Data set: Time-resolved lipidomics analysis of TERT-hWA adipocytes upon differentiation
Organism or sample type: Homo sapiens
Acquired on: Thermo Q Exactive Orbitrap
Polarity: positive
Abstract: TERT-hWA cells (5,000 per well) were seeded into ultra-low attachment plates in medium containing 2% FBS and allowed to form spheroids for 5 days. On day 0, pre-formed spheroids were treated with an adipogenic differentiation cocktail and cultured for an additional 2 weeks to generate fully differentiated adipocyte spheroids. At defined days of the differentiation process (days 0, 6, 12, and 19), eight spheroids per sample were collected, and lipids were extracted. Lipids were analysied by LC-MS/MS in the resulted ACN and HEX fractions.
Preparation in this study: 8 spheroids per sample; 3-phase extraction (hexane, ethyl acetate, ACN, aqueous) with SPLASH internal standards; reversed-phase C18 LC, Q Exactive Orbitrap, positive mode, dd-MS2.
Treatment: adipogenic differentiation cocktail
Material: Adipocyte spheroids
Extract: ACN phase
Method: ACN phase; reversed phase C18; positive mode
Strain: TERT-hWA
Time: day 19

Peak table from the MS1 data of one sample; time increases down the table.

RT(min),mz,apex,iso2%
0.33,588.7595,1.4e4,-
0.33,256.1548,1.2e4,-
0.33,329.3612,1.2e4,-
0.46,844.7961,1.2e4,-
0.46,632.8020,1.1e4,-
0.46,448.7847,1.0e4,-
0.55,326.2689,1.1e4,-
0.60,573.8489,1.1e4,-
0.64,257.1903,1.2e4,-
0.64,261.2219,1.2e4,-
0.77,263.0962,1.6e5,-
0.86,253.1414,1.6e5,-
0.86,356.2287,1.6e5,-
0.86,386.2391,1.5e5,-
0.86,281.1363,1.4e5,-
0.86,271.1520,1.4e5,-
0.86,295.1526,1.4e5,-
0.86,271.1156,1.3e5,-
0.86,310.2229,1.3e5,-
0.86,275.1268,1.2e5,-
0.86,403.2317,1.1e5,-
0.86,325.1626,1.0e5,-
0.86,311.1467,8.5e4,-
0.91,315.0846,1.4e5,-
0.91,297.1678,1.2e5,-
0.91,284.9615,9.8e4,-
0.91,293.1962,9.2e4,-
0.91,294.1550,9.1e4,-
0.91,337.1990,8.7e4,-
0.95,281.1618,1.9e5,-
0.95,377.2303,1.8e5,-
0.95,281.1728,1.3e5,-
0.95,295.1888,8.5e4,-
0.95,351.2146,8.2e4,-
0.95,257.1731,8.0e4,-
0.95,263.1623,8.0e4,-
0.95,271.0331,6.6e4,-
0.95,311.2561,6.5e4,-
1.00,251.1623,1.9e5,-
1.00,298.2380,1.0e5,-
1.00,275.1622,8.7e4,-
1.00,345.2040,7.7e4,-
1.00,307.1885,7.5e4,-
1.00,270.2066,7.4e4,-
1.00,319.1878,6.9e4,-
1.00,265.1793,5.9e4,-
1.00,319.2258,4.4e4,-
1.00,333.2043,4.3e4,-
1.04,258.2068,9.6e4,-
1.04,272.2224,9.1e4,-
1.04,309.2048,8.2e4,-
1.04,321.2047,7.1e4,-
1.04,284.2223,5.9e4,-
1.04,320.2951,4.6e4,-
1.04,374.2907,2.8e4,-
1.09,277.1430,1.8e5,-
1.09,257.1287,1.6e5,-
1.09,301.1634,1.4e5,-
1.09,322.2584,9.0e4,-
1.09,286.2380,8.5e4,-
1.09,255.1958,8.0e4,-
1.09,377.2091,7.9e4,-
1.09,281.2111,7.2e4,-
1.09,316.2485,6.9e4,-
1.09,344.2800,6.7e4,-
1.09,302.2329,6.5e4,-
1.09,286.2017,6.1e4,-
1.09,283.1903,5.7e4,-
1.09,536.1663,5.0e4,-
1.09,326.2327,4.8e4,-
1.09,311.2207,4.4e4,-
1.09,297.2051,4.2e4,-
1.09,298.2014,4.0e4,-
1.09,344.2435,3.6e4,-
1.13,281.1387,1.8e5,-
1.13,266.2329,1.7e5,-
1.13,311.1845,1.3e5,-
1.13,294.2642,1.2e5,-
1.13,358.2221,8.1e4,-
1.13,269.1747,7.0e4,-
1.13,310.2374,4.5e4,-
1.18,456.7119,8.7e4,-
1.18,342.2641,8.0e4,-
1.18,458.7089,6.9e4,-
1.18,303.1949,6.3e4,-
1.18,396.7554,5.8e4,-
1.18,271.1696,5.4e4,-
1.18,275.2007,4.9e4,-
1.18,514.6708,4.4e4,-
1.18,454.7142,4.2e4,-
1.18,330.2279,4.2e4,-
1.18,285.2059,3.4e4,-
1.18,372.2384,2.7e4,-
1.18,258.2433,2.5e4,-
1.22,279.1956,1.8e5,-
1.22,280.8381,1.2e5,-
1.22,356.2797,1.1e5,-
1.22,338.2693,1.1e5,-
1.22,303.2319,1.0e5,-
1.22,314.2326,9.0e4,-
